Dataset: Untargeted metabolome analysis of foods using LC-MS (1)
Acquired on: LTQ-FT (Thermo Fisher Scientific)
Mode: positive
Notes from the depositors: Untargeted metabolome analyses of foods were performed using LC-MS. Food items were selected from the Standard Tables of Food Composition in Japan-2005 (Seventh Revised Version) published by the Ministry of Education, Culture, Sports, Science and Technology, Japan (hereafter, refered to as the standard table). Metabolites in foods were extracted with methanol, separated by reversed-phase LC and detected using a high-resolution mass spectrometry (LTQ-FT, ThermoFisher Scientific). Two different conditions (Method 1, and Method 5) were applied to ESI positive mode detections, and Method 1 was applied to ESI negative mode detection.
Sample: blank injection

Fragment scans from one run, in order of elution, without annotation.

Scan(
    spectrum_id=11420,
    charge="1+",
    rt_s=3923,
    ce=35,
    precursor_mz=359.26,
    peaks=[(111.06,10),(144.67,11),(243.31,3),(247.23,3),(251.48,13),(285.31,8),(290.16,3),(310.31,3),(315.06,8),(338.38,8),(341.18,100),(349.89,5)]
)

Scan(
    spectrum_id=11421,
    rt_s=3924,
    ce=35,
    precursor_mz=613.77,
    peaks=[(223.13,21),(298.61,19),(303.29,37),(339.28,21),(341.47,42),(355.23,74),(399.35,24),(455.59,54),(478.96,25),(499.41,51),(508.71,22),(531.97,76),(533.15,38),(575.36,24),(577.75,69),(595.75,100),(596.44,95),(597.24,23)]
)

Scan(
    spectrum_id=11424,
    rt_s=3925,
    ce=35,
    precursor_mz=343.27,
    peaks=[(188.95,3),(192.12,3),(211.08,3),(226.93,3),(307.31,5),(325.30,100)]
)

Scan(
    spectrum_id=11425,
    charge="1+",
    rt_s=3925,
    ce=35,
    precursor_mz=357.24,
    peaks=[(245.21,2),(315.67,3),(321.29,10),(339.30,100)]
)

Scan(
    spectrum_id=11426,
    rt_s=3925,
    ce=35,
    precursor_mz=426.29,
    peaks=[(173.03,26),(183.00,12),(209.15,52),(236.21,23),(258.45,12),(279.38,19),(281.35,14),(334.18,13),(348.30,13),(355.27,18),(377.17,22),(380.48,20),(390.76,13),(397.51,25),(398.46,21),(407.76,100),(408.56,14),(409.34,30)]
)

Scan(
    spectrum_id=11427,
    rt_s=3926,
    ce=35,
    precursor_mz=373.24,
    peaks=[(117.12,11),(130.90,7),(144.83,10),(167.05,7),(243.24,5),(272.93,5),(278.39,12),(279.29,4),(280.90,16),(310.42,6),(311.67,6),(313.38,6),(315.32,7),(327.33,5),(331.03,11),(337.18,15),(355.34,100),(373.48,5)]
)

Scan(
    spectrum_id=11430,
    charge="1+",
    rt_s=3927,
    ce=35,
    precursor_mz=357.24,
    peaks=[(132.95,2),(138.87,3),(161.36,3),(163.19,3),(229.02,4),(235.31,3),(245.28,2),(272.26,2),(311.40,3),(321.28,9),(327.55,3),(339.30,100)]
)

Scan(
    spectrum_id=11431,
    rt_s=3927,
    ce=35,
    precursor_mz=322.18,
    peaks=[(98.86,46),(149.19,40),(157.10,33),(217.46,40),(234.14,15),(276.14,51),(278.06,23),(286.80,30),(291.02,36),(304.07,100),(304.97,46)]
)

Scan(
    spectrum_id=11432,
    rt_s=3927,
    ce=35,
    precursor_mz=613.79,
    peaks=[(305.60,44),(319.27,8),(354.79,37),(362.29,54),(407.14,36),(408.16,56),(412.79,14),(425.44,35),(455.19,28),(538.36,46),(570.93,18),(593.16,52),(594.67,28),(595.76,100),(596.82,79),(604.97,85),(613.51,14)]
)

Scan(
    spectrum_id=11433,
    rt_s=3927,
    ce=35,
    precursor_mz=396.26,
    peaks=[(114.86,5),(171.02,4),(193.22,5),(245.44,3),(255.28,12),(260.02,15),(311.39,8),(338.54,3),(340.23,4),(360.90,13),(378.24,100),(379.38,49)]
)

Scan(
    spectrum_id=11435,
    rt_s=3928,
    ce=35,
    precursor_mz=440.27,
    peaks=[(145.07,70),(155.19,52),(180.81,26),(195.35,20),(215.30,100),(264.38,63),(281.21,47),(314.39,27),(328.12,54),(368.92,40),(377.68,56),(387.38,91),(394.41,41),(399.23,47),(403.98,42),(405.12,20),(410.04,50),(422.00,95)]
)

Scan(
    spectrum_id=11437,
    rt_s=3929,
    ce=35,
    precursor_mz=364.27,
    peaks=[(132.99,14),(162.89,11),(188.72,41),(237.12,19),(251.08,35),(277.03,27),(295.37,69),(319.82,59),(328.85,18),(333.98,28),(346.06,100),(346.85,12)]
)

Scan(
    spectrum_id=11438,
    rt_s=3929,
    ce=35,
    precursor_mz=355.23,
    peaks=[(137.11,2),(151.18,2),(243.15,3),(261.29,2),(309.17,3),(313.86,28),(319.28,2),(327.22,3),(337.32,100)]
)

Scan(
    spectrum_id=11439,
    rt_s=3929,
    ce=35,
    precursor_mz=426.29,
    peaks=[(182.98,20),(186.33,4),(192.63,6),(204.84,8),(267.05,6),(297.27,9),(339.33,24),(367.38,5),(385.43,8),(390.23,20),(408.09,50),(409.52,100),(410.26,15)]
)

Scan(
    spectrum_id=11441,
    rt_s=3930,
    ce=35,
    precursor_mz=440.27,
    peaks=[(129.97,12),(131.02,100),(167.15,24),(178.94,16),(225.97,35),(312.21,24),(391.10,78),(394.21,48),(399.36,12),(404.45,16),(405.24,20),(422.29,42),(423.63,31)]
)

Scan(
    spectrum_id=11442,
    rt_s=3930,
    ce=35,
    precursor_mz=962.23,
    peaks=[(295.65,100),(303.73,49),(823.28,78),(919.58,35)]
)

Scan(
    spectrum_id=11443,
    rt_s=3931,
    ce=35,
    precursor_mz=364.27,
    peaks=[(127.16,13),(135.19,15),(137.22,11),(164.96,19),(171.19,14),(188.92,18),(251.22,14),(263.73,22),(280.37,12),(310.63,13),(315.14,48),(318.44,11),(322.76,10),(328.35,37),(329.04,20),(336.33,14),(346.14,100),(347.02,31)]
)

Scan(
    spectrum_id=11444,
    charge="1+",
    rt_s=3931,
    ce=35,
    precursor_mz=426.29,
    peaks=[(186.93,15),(203.03,10),(237.04,9),(265.42,16),(327.35,22),(329.33,9),(337.56,15),(367.28,8),(373.60,9),(377.12,16),(385.13,37),(389.55,8),(390.26,18),(391.30,11),(407.85,100),(408.48,71),(409.19,35),(418.09,15)]
)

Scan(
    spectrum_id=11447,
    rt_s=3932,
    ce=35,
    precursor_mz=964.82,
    peaks=[(414.26,83),(907.06,100),(918.76,69)]
)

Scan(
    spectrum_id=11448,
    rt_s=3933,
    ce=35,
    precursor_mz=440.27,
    peaks=[(138.87,17),(207.16,10),(243.32,16),(258.85,16),(269.14,16),(293.19,10),(318.44,12),(349.31,21),(353.30,10),(369.28,25),(386.31,26),(389.01,13),(391.53,15),(396.55,35),(405.19,12),(421.28,10),(422.48,100),(423.22,39)]
)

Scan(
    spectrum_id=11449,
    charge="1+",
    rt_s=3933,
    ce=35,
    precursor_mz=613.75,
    peaks=[(267.58,12),(295.21,39),(323.10,24),(328.82,12),(344.63,11),(353.31,22),(401.00,8),(421.03,21),(438.27,25),(455.31,22),(463.96,28),(543.26,65),(546.39,31),(553.18,10),(553.85,58),(570.47,21),(595.28,100),(596.40,44)]
)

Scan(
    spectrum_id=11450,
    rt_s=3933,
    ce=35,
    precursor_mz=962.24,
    peaks=[(747.60,100),(944.01,32)]
)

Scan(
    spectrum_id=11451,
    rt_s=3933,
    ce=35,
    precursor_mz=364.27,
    peaks=[(122.93,12),(174.95,14),(187.01,11),(197.01,11),(207.30,11),(233.32,13),(239.07,10),(259.22,21),(261.18,16),(266.84,12),(278.93,33),(311.15,13),(328.85,31),(332.57,25),(334.23,22),(342.90,17),(346.22,100),(347.29,23)]
)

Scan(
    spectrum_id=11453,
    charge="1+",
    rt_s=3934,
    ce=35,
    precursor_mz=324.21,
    peaks=[(212.12,4),(268.20,100)]
)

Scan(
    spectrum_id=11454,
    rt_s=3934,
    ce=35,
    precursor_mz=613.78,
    peaks=[(279.31,33),(349.43,18),(371.16,21),(381.23,26),(390.29,71),(401.29,51),(481.35,17),(491.56,25),(514.40,44),(525.14,67),(552.82,17),(571.49,30),(577.17,100),(579.06,71),(584.73,67),(585.63,32),(595.59,43),(596.44,82)]
)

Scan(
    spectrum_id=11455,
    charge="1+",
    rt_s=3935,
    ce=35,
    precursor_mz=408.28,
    peaks=[(140.98,13),(201.02,32),(221.35,13),(269.27,19),(294.02,17),(300.98,100),(311.42,21),(312.32,92),(323.02,19),(334.40,33),(365.35,33),(390.82,45),(391.54,37)]
)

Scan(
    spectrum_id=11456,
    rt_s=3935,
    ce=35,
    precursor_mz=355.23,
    peaks=[(103.98,6),(120.94,3),(131.06,6),(139.18,3),(168.81,5),(174.92,3),(195.36,13),(203.12,4),(255.07,3),(259.03,6),(267.08,2),(283.23,2),(313.79,32),(319.39,7),(337.30,100)]
)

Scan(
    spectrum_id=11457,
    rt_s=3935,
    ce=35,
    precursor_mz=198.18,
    peaks=[(68.85,48),(81.00,39),(82.95,79),(96.28,13),(96.96,100),(99.98,34),(106.93,49),(110.94,23),(114.20,33),(119.02,17),(120.98,33),(124.12,14),(128.16,30),(142.16,16),(163.14,54),(170.25,19),(177.92,35),(180.02,20)]
)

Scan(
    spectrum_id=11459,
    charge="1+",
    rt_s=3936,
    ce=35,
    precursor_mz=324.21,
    peaks=[(212.18,5),(268.20,100)]
)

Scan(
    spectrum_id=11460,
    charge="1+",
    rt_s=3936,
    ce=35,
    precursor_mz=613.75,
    peaks=[(223.18,17),(224.07,100),(288.19,23),(367.09,62),(371.49,15),(395.56,11),(455.37,10),(468.22,21),(507.21,15),(511.36,31),(517.05,22),(538.07,34),(559.45,28),(568.09,72),(587.24,32),(596.25,71),(599.43,77),(605.62,22)]
)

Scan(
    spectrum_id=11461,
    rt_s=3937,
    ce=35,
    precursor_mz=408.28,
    peaks=[(204.18,54),(212.73,24),(236.13,51),(239.12,27),(251.18,18),(261.27,15),(293.33,12),(297.29,18),(340.81,31),(341.55,16),(355.11,12),(359.24,39),(367.15,30),(372.98,24),(388.19,32),(389.20,32),(390.46,91),(391.29,100)]
)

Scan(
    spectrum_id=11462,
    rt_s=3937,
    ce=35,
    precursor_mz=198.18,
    peaks=[(68.95,32),(72.12,24),(78.80,20),(80.98,20),(82.96,55),(93.05,45),(95.04,67),(97.07,100),(100.15,21),(107.05,51),(111.05,38),(113.93,50),(121.14,74),(124.30,37),(135.06,21),(155.92,19),(163.08,41),(180.02,62)]
)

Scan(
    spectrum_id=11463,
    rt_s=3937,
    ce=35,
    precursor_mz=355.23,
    peaks=[(125.14,3),(175.03,4),(185.16,2),(191.23,3),(203.03,2),(242.90,2),(244.57,2),(255.30,2),(257.31,4),(261.11,5),(270.89,3),(306.13,2),(309.35,5),(313.18,3),(313.94,32),(337.31,100)]
)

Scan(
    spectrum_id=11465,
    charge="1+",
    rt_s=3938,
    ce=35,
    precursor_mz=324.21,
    peaks=[(212.02,4),(268.19,100)]
)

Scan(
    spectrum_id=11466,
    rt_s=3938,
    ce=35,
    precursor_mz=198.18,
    peaks=[(68.84,15),(71.95,13),(78.86,23),(80.91,23),(82.91,100),(92.89,11),(96.84,94),(99.98,11),(106.98,48),(108.91,22),(110.94,26),(114.12,28),(121.00,50),(138.08,18),(142.23,17),(162.80,26),(179.88,36),(198.15,49)]
)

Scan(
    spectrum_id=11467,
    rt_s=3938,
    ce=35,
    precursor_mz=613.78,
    peaks=[(381.25,24),(383.46,47),(470.71,25),(481.27,12),(499.29,78),(595.19,100)]
)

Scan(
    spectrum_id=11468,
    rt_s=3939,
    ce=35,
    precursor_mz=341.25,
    peaks=[(109.17,4),(121.01,3),(134.91,4),(151.14,3),(175.12,6),(184.97,2),(210.99,4),(235.02,2),(247.19,11),(281.11,2),(295.35,3),(297.24,3),(299.31,2),(305.36,4),(323.27,100),(325.15,2),(341.30,2)]
)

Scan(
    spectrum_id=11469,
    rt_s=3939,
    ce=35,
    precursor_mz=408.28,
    peaks=[(124.78,17),(130.67,21),(154.68,17),(156.53,21),(158.69,53),(167.10,27),(214.07,23),(230.71,21),(312.08,100),(323.21,64),(346.31,13),(355.45,92),(362.56,33),(390.18,23),(391.46,49)]
)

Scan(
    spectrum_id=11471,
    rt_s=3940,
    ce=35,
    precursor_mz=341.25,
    peaks=[(121.01,6),(135.34,4),(171.11,3),(173.18,5),(191.04,9),(196.99,4),(205.05,3),(247.30,4),(259.41,4),(263.15,8),(283.24,3),(295.12,7),(299.25,4),(300.13,4),(305.30,8),(309.45,3),(323.27,100),(331.85,4)]
)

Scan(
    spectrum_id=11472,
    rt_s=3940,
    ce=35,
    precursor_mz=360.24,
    peaks=[(152.92,19),(193.28,20),(213.08,12),(235.11,12),(247.14,12),(252.43,17),(253.14,12),(255.24,12),(271.24,21),(282.99,13),(289.13,18),(311.02,13),(319.00,10),(324.23,29),(324.96,39),(341.23,11),(342.30,100),(343.07,36)]
)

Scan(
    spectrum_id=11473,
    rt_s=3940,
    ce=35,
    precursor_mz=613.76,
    peaks=[(267.37,18),(285.46,16),(333.70,19),(349.53,52),(357.30,25),(383.20,47),(427.31,22),(458.54,20),(520.73,37),(540.04,42),(567.68,13),(569.16,76),(595.16,100),(596.14,76),(604.56,64),(614.08,15)]
)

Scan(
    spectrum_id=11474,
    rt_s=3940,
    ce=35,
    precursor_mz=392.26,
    peaks=[(123.01,14),(149.01,67),(160.96,19),(164.93,47),(167.15,32),(205.14,16),(230.79,22),(236.17,17),(267.19,6),(278.95,15),(280.15,16),(297.16,7),(342.33,17),(343.13,100),(350.32,17),(356.72,23),(374.07,32),(375.14,43)]
)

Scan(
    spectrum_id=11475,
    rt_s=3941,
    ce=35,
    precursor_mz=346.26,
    peaks=[(137.18,43),(155.04,32),(187.52,14),(189.09,25),(191.16,13),(197.55,75),(239.19,33),(269.03,31),(275.35,100),(293.22,30),(296.96,26),(299.87,78),(304.75,49),(310.91,15),(314.75,19),(327.20,32),(328.32,89),(329.12,43)]
)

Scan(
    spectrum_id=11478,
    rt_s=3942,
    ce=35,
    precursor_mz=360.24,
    peaks=[(120.96,17),(149.00,20),(171.03,47),(185.08,20),(195.23,69),(213.36,44),(226.81,54),(249.18,22),(252.28,19),(265.13,14),(269.12,16),(283.18,9),(288.90,13),(307.67,30),(311.31,19),(324.74,79),(342.52,100),(343.37,42)]
)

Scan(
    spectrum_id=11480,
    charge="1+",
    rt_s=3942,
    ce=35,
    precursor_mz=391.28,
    peaks=[(121.08,20),(148.76,100),(149.99,67),(165.14,14),(180.90,13),(195.18,18),(239.12,8),(247.14,13),(261.12,15),(317.98,36),(330.55,24),(343.37,8),(348.37,17),(374.55,24)]
)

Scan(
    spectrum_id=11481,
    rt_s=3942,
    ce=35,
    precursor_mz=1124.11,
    peaks=[(576.52,100),(657.29,31),(714.95,21),(991.81,25),(1113.51,25)]
)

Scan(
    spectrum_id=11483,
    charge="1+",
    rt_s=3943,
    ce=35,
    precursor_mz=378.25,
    peaks=[(111.01,21),(113.45,38),(125.33,15),(137.52,14),(147.15,23),(155.08,18),(185.25,54),(195.08,22),(216.88,14),(315.93,15),(318.74,49),(328.74,18),(329.37,35),(331.72,18),(360.18,35),(360.85,100)]
)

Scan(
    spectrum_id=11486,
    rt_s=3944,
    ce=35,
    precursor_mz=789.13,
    peaks=[(674.95,89),(788.89,100)]
)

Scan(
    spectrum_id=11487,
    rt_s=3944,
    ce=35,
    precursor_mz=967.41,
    peaks=[(939.00,100),(967.32,54)]
)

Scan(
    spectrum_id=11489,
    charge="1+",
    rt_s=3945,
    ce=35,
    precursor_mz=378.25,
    peaks=[(137.08,16),(141.18,11),(153.09,9),(168.92,17),(183.17,13),(201.36,10),(237.09,21),(250.45,8),(255.27,14),(265.34,12),(273.19,13),(289.31,19),(291.27,14),(323.26,10),(329.20,10),(342.86,25),(360.20,31),(361.17,100)]
)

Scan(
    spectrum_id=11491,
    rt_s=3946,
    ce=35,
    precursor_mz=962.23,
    peaks=[(697.58,21),(962.13,100)]
)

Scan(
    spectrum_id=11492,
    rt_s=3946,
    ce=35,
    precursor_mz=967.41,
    peaks=[(735.69,100)]
)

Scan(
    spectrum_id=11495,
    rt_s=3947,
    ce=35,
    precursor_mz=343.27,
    peaks=[(140.95,2),(152.85,2),(173.19,7),(238.88,3),(245.06,2),(307.22,13),(310.80,2),(325.24,100),(326.34,7)]
)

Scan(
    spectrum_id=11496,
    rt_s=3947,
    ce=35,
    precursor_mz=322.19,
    peaks=[(111.13,19),(142.96,27),(170.98,22),(171.95,15),(210.13,20),(267.56,10),(281.82,6),(285.08,6),(288.49,81),(303.27,18),(304.17,100),(313.39,35)]
)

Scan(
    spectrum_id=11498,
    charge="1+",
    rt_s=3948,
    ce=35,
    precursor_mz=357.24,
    peaks=[(316.02,2),(321.28,11),(339.28,100)]
)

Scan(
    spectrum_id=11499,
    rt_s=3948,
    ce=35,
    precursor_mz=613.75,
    peaks=[(285.25,46),(383.27,36),(392.27,43),(397.36,44),(426.28,22),(459.45,20),(461.23,72),(490.56,33),(556.32,21),(559.95,36),(570.78,18),(576.76,56),(578.44,100),(587.96,29),(595.22,38),(596.63,39),(599.74,29),(605.82,71)]
)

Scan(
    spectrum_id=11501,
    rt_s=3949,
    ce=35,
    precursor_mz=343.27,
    peaks=[(269.42,2),(307.17,6),(325.23,100)]
)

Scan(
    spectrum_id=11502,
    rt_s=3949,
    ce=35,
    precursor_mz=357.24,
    peaks=[(167.05,2),(200.12,3),(255.26,2),(315.73,3),(321.26,4),(339.29,100)]
)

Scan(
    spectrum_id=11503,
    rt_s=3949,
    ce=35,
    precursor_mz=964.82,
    peaks=[(275.10,40),(727.47,22),(885.33,49),(903.13,100)]
)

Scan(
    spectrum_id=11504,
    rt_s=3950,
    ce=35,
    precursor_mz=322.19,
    peaks=[(110.85,5),(113.10,22),(115.66,13),(117.22,8),(137.06,13),(139.11,22),(152.04,6),(191.38,8),(192.07,25),(207.38,24),(211.86,6),(217.09,13),(260.18,8),(280.48,16),(284.69,5),(286.57,8),(299.08,19),(304.04,100)]
)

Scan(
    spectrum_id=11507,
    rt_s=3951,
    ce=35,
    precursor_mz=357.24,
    peaks=[(282.95,3),(321.36,6),(325.63,3),(329.19,3),(338.70,5),(339.35,100)]
)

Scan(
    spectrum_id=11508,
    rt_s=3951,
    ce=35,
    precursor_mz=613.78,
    peaks=[(198.41,12),(420.91,30),(425.49,49),(515.61,26),(568.08,12),(595.89,100),(596.61,15)]
)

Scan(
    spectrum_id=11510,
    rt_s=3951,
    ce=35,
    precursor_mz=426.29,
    peaks=[(195.12,17),(246.46,8),(259.27,15),(286.55,19),(296.12,13),(344.42,23),(348.84,100),(354.44,32),(384.92,8),(390.51,12),(407.36,20),(408.70,12)]
)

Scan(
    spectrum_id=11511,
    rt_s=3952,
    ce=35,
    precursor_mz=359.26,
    peaks=[(113.10,4),(132.69,5),(171.08,2),(191.24,2),(231.05,4),(239.07,3),(251.08,7),(263.32,3),(265.33,6),(286.25,2),(310.13,6),(313.13,4),(315.27,6),(323.42,13),(339.25,2),(341.31,100),(342.36,2)]
)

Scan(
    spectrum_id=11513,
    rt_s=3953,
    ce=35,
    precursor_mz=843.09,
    peaks=[(474.00,100),(714.13,89)]
)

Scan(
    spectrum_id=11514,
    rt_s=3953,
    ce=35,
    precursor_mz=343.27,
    peaks=[(249.38,3),(283.47,3),(298.16,2),(307.36,7),(325.29,100),(326.24,4)]
)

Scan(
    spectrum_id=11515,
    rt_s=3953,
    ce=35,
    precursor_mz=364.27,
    peaks=[(113.10,10),(120.51,20),(135.13,12),(138.88,15),(155.15,16),(169.04,22),(199.27,11),(212.94,15),(246.29,29),(249.28,10),(267.37,16),(277.07,34),(304.87,19),(315.32,78),(316.33,49),(328.99,11),(346.08,100),(347.23,50)]
)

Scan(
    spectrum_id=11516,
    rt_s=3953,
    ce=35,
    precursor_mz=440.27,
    peaks=[(138.58,42),(207.29,100),(208.19,50),(224.08,77),(247.17,42),(263.16,45),(290.94,57),(295.02,45),(306.43,55),(308.90,51),(310.14,82),(347.36,97),(387.08,55),(399.32,82),(404.42,44),(405.33,52),(422.25,43),(423.28,46)]
)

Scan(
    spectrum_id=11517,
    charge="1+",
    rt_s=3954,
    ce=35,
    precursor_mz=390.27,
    peaks=[(121.00,10),(150.92,12),(154.75,5),(171.12,4),(172.97,5),(188.95,4),(198.93,5),(236.94,4),(254.95,4),(256.10,6),(313.19,17),(341.25,100),(345.10,10),(355.02,46),(355.66,6),(359.26,17),(372.87,43),(373.55,5)]
)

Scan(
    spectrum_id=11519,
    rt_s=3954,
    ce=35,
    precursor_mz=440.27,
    peaks=[(141.26,11),(183.21,16),(195.12,17),(279.35,15),(284.33,82),(285.12,17),(325.19,10),(353.42,53),(361.09,16),(377.34,10),(379.95,31),(393.56,15),(394.86,22),(396.01,28),(404.14,20),(404.83,19),(422.29,100),(423.30,67)]
)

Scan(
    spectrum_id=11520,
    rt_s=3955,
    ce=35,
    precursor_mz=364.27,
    peaks=[(134.98,7),(151.12,19),(153.11,8),(155.35,13),(182.88,10),(189.03,9),(216.23,19),(223.18,9),(226.98,10),(240.95,8),(253.26,7),(281.65,8),(293.23,18),(303.41,9),(311.29,14),(328.92,55),(333.20,20),(346.10,100)]
)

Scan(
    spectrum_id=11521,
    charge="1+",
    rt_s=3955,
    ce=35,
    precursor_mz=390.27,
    peaks=[(179.12,8),(231.02,8),(245.29,25),(273.42,11),(299.47,25),(312.96,13),(314.96,24),(325.44,25),(326.94,17),(330.93,9),(337.35,10),(341.16,100),(344.17,16),(344.96,11),(355.39,72),(372.21,19),(373.11,15),(380.78,18)]
)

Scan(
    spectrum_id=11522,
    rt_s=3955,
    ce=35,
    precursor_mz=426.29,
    peaks=[(219.02,53),(225.27,66),(264.03,19),(335.14,36),(339.65,27),(364.21,73),(373.55,19),(385.04,79),(387.97,53),(390.84,58),(399.78,13),(408.08,100)]
)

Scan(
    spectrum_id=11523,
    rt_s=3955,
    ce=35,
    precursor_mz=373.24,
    peaks=[(205.36,9),(243.15,6),(259.09,6),(265.12,12),(274.17,6),(279.21,15),(281.90,12),(296.03,7),(301.19,8),(310.20,9),(327.30,13),(334.86,14),(337.19,6),(339.53,6),(354.43,11),(355.27,100),(356.20,17),(363.81,10)]
)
